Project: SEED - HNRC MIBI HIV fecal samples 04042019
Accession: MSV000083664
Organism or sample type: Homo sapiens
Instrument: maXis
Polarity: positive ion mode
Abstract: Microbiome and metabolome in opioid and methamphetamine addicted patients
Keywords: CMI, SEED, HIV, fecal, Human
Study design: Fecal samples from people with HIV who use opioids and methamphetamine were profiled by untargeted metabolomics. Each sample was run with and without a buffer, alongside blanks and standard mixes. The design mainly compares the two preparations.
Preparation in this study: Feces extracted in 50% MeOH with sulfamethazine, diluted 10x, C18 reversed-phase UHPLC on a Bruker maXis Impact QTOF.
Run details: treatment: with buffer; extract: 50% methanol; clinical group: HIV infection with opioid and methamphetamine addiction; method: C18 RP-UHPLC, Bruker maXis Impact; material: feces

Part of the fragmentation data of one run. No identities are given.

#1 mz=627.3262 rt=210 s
ABUNDANT, 20-100% | 129.1004; 169.1346; 624.0320; 625.0324
LESS ABUNDANT, 5-20% | 70.0639; 86.0972; 120.0805; 136.0751; 157.1352; 170.1378; 173.1251; 183.1488; 186.1237; 200.1421; 214.1160; 215.1396; 217.1368; 226.1152; 238.0864; 245.1298; 252.1707; 254.1104; 473.2733; 479.9888; 542.0049; 560.0164; 623.0278; 627.3199

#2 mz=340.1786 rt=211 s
ABUNDANT, 20-100% | 148.0768

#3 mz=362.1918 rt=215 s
ABUNDANT, 20-100% | 89.0605; 144.0760; 177.1111; 277.0985; 359.6866; 362.1901
LESS ABUNDANT, 5-20% | 185.1063

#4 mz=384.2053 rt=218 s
ABUNDANT, 20-100% | 384.2032
LESS ABUNDANT, 5-20% | 84.0814; 89.0592; 133.0862; 177.1165; 205.1289; 260.1284

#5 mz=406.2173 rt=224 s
ABUNDANT, 20-100% | 133.0877; 406.2177
LESS ABUNDANT, 5-20% | 144.0775; 177.1102; 341.1375

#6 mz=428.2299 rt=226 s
ABUNDANT, 20-100% | 428.2300
LESS ABUNDANT, 5-20% | 89.0606; 133.0868; 144.0776; 177.1121
LOW ABUNDANCE, 0-5% | 87.0428; 120.0808; 131.0681; 134.0902; 166.0897; 221.1383; 224.0603; 233.0681; 262.1262; 277.0974; 287.1437; 304.0877; 331.1723; 347.1620; 425.2207; 425.7206; 426.2251

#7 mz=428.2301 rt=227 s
ABUNDANT, 20-100% | 428.2307
LESS ABUNDANT, 5-20% | 89.0604; 133.0857; 144.0759; 166.0916; 177.1112; 425.2219; 425.7234
LOW ABUNDANCE, 0-5% | 120.0845; 171.0622; 189.0453; 205.0911

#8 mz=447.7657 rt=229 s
ABUNDANT, 20-100% | 89.0613; 133.0860; 177.1109
LESS ABUNDANT, 5-20% | 80.0542; 87.0455; 102.0678; 124.0811; 146.0915; 155.0981; 166.0907; 175.0975; 178.1160; 189.0436; 240.1113; 277.0933
LOW ABUNDANCE, 0-5% | 233.0690

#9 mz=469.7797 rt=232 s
ABUNDANT, 20-100% | 89.0607; 133.0857; 177.1122; 344.1732
LESS ABUNDANT, 5-20% | 144.0781; 166.0905; 178.1180; 221.1363; 285.1613; 343.1673; 345.1754; 468.2498
LOW ABUNDANCE, 0-5% | 73.0273; 90.0591; 102.0677; 110.0689; 124.0787; 131.0717; 134.0892; 156.0764; 174.0745; 175.0997; 199.0953; 211.1212; 233.0702; 271.1494; 286.1645; 329.1469; 346.1747; 447.2364

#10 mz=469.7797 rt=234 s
ABUNDANT, 20-100% | 343.1676; 344.1714; 345.1759
LESS ABUNDANT, 5-20% | 89.0609; 110.0703; 133.0866; 156.0782; 271.1445; 285.1598; 286.1641; 468.2498
LOW ABUNDANCE, 0-5% | 86.0978; 102.0643; 166.0861; 177.1124; 211.1260; 272.1393; 283.1450; 284.1524; 346.1746

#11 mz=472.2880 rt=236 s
ABUNDANT, 20-100% | 166.0864; 345.1816; 470.2632
LESS ABUNDANT, 5-20% | 89.0611; 124.0795; 133.0868; 178.0857; 180.1022; 285.1616; 344.1662; 346.1846; 347.1833
LOW ABUNDANCE, 0-5% | 73.0297; 83.0852; 160.0780; 177.1116; 286.1636; 303.1774; 327.1631; 330.1711

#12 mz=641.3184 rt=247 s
ABUNDANT, 20-100% | 345.1451; 346.1526; 347.1573; 472.2458; 473.2498
LESS ABUNDANT, 5-20% | 287.1391; 329.1509; 343.1645; 348.1645; 412.2310; 470.2287; 471.2322; 513.2211; 515.2263; 516.2344; 604.3387; 638.3031; 639.3003; 641.3198
LOW ABUNDANCE, 0-5% | 120.0821; 129.1029; 330.1373; 344.1691; 365.1474; 390.1471; 474.2542; 482.2324; 490.2278; 512.2040; 514.2195; 517.2438; 593.3304; 604.8325; 615.3101; 635.2808; 637.2910

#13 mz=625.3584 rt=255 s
ABUNDANT, 20-100% | 622.0289; 623.0322
LESS ABUNDANT, 5-20% | 466.2322; 468.2481; 540.0064
LOW ABUNDANCE, 0-5% | 289.9435; 331.9529; 344.1733; 373.1783; 374.1805; 393.9703; 413.9792; 415.9730; 455.9867; 465.2202; 467.2390; 469.2554; 475.9945; 477.9885; 478.9879; 541.0097; 558.0173; 591.3159; 593.3318; 594.3341

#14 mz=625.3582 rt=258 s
ABUNDANT, 20-100% | 622.0284; 623.0312
LESS ABUNDANT, 5-20% | 477.9897; 540.0055
LOW ABUNDANCE, 0-5% | 331.9543; 351.9607; 373.1758; 393.9705; 413.9762; 415.9745; 455.9886; 466.2325; 475.9945; 541.0105; 558.0189; 559.0206

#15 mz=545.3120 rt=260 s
ABUNDANT, 20-100% | 271.1433; 297.1603; 298.1655; 420.2258; 421.2347; 422.2410; 545.3137
LESS ABUNDANT, 5-20% | 272.1473; 406.2125; 419.2208; 423.2472
LOW ABUNDANCE, 0-5% | 86.0678; 129.1021; 423.0949

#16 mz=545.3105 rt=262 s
ABUNDANT, 20-100% | 271.1457; 297.1594; 298.1659; 420.2261; 421.2369; 422.2367; 545.3113
LESS ABUNDANT, 5-20% | 129.1043; 299.1737; 406.2140; 419.2180
LOW ABUNDANCE, 0-5% | 124.0778

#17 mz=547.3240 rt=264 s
ABUNDANT, 20-100% | 272.1541; 297.1604; 298.1680; 299.1714; 421.2371; 422.2455; 547.3270
LESS ABUNDANT, 5-20% | 214.1580; 271.1468; 273.1544; 420.2262; 423.2493; 530.3517; 545.3069

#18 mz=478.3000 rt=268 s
ABUNDANT, 20-100% | 359.1586; 380.3316; 381.3343; 398.3407; 478.3010
LESS ABUNDANT, 5-20% | 313.1578; 330.1579; 358.1542; 399.3407; 476.3788
LOW ABUNDANCE, 0-5% | 193.0960; 299.1408; 301.1584; 331.1676; 360.1709; 382.3360; 400.3506; 458.3704

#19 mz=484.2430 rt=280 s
ABUNDANT, 20-100% | 345.1440; 359.1584; 360.1623
LOW ABUNDANCE, 0-5% | 346.1406; 361.1664; 447.2406

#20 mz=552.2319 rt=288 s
ABUNDANT, 20-100% | 395.2258; 413.2341; 414.2416; 431.2477; 493.1942; 494.1962; 509.1876; 511.2017
LESS ABUNDANT, 5-20% | 110.0727; 119.0902; 147.1164; 159.1200; 187.1512; 215.1757; 285.1150; 349.0628; 393.2062; 396.2306; 411.2253; 415.2404; 429.2361; 430.2360; 432.2566; 495.1917; 512.2104; 527.1926; 528.2117; 529.2253; 545.2073; 549.3963
LOW ABUNDANCE, 0-5% | 201.1634

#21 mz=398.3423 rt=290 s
ABUNDANT, 20-100% | 398.3427
LESS ABUNDANT, 5-20% | 397.2688
LOW ABUNDANCE, 0-5% | 398.2731

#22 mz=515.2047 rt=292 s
ABUNDANT, 20-100% | 142.9385; 395.2549; 396.2594
LESS ABUNDANT, 5-20% | 417.2360; 435.2463; 515.2084
LOW ABUNDANCE, 0-5% | 144.9369; 397.2660; 418.2585

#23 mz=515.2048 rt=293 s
ABUNDANT, 20-100% | 142.9386; 395.2558; 396.2582
LESS ABUNDANT, 5-20% | 417.2391; 435.2461; 515.2052
LOW ABUNDANCE, 0-5% | 110.0723; 144.9352; 397.2661; 399.2248; 418.2430

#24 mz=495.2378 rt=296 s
ABUNDANT, 20-100% | 395.2539; 397.2702; 398.2752
LESS ABUNDANT, 5-20% | 396.2609
LOW ABUNDANCE, 0-5% | 176.1479; 247.1693; 339.2752; 357.2750; 358.2812; 359.2849; 379.2606; 399.2785

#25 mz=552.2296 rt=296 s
ABUNDANT, 20-100% | 395.2274; 411.2202; 413.2367; 414.2402; 429.2337; 431.2467; 447.2398; 449.2565; 493.1938; 494.1945; 509.1850; 511.2011; 512.2054; 527.1994; 529.2134; 530.2198
LESS ABUNDANT, 5-20% | 142.9370; 317.1444; 357.2759; 393.2058; 394.2329; 396.2336; 415.2442; 430.2322; 432.2549; 448.2482; 450.2590; 491.1810; 495.1925; 513.1998; 528.2040; 531.2136; 547.2236
LOW ABUNDANCE, 0-5% | 161.1336; 510.2049; 516.1817

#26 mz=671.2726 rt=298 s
ABUNDANT, 20-100% | 671.2715
LOW ABUNDANCE, 0-5% | 164.9191; 555.1716; 623.1600; 627.2491

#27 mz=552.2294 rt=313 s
ABUNDANT, 20-100% | 395.2260; 396.2295; 413.2375; 431.2470; 493.1920; 494.1954; 511.2031; 529.2141
LESS ABUNDANT, 5-20% | 414.2397; 432.2536; 449.2538; 495.1847; 512.2064; 513.2083; 516.3099; 530.2190; 531.2172; 547.2259
LOW ABUNDANCE, 0-5% | 95.0859; 121.1010; 135.1165; 136.9223; 161.1311; 175.1458; 176.1563; 201.1642; 215.1833; 357.2742; 393.2167; 395.2908; 403.1090; 411.2173; 497.1889; 498.3004; 534.3275; 548.2295

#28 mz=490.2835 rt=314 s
ABUNDANT, 20-100% | 357.2794; 358.2819
LESS ABUNDANT, 5-20% | 119.0873; 121.1011; 147.1164; 195.1364; 215.1792; 221.1534; 229.1949; 243.2126; 247.1683; 275.2026; 321.2523; 339.2672; 397.2704
LOW ABUNDANCE, 0-5% | 95.0847; 107.0857; 109.1008; 135.1167; 148.1216; 149.1310; 153.0887; 161.1332; 163.1487; 175.1490; 181.1206; 189.1590; 203.1823; 211.1463; 216.1813; 249.1833; 257.2251; 261.1870; 263.1975; 340.2720; 359.2870

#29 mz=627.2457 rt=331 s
ABUNDANT, 20-100% | 624.0356; 627.2457
LOW ABUNDANCE, 0-5% | 164.9207; 288.1531; 478.0118; 542.0139; 555.1561; 568.2249; 623.0280; 625.0366; 625.3622

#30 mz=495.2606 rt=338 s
ABUNDANT, 20-100% | 435.2474; 436.2542; 437.2614
LESS ABUNDANT, 5-20% | 413.2636
LOW ABUNDANCE, 0-5% | 447.2546; 453.2463; 493.2077
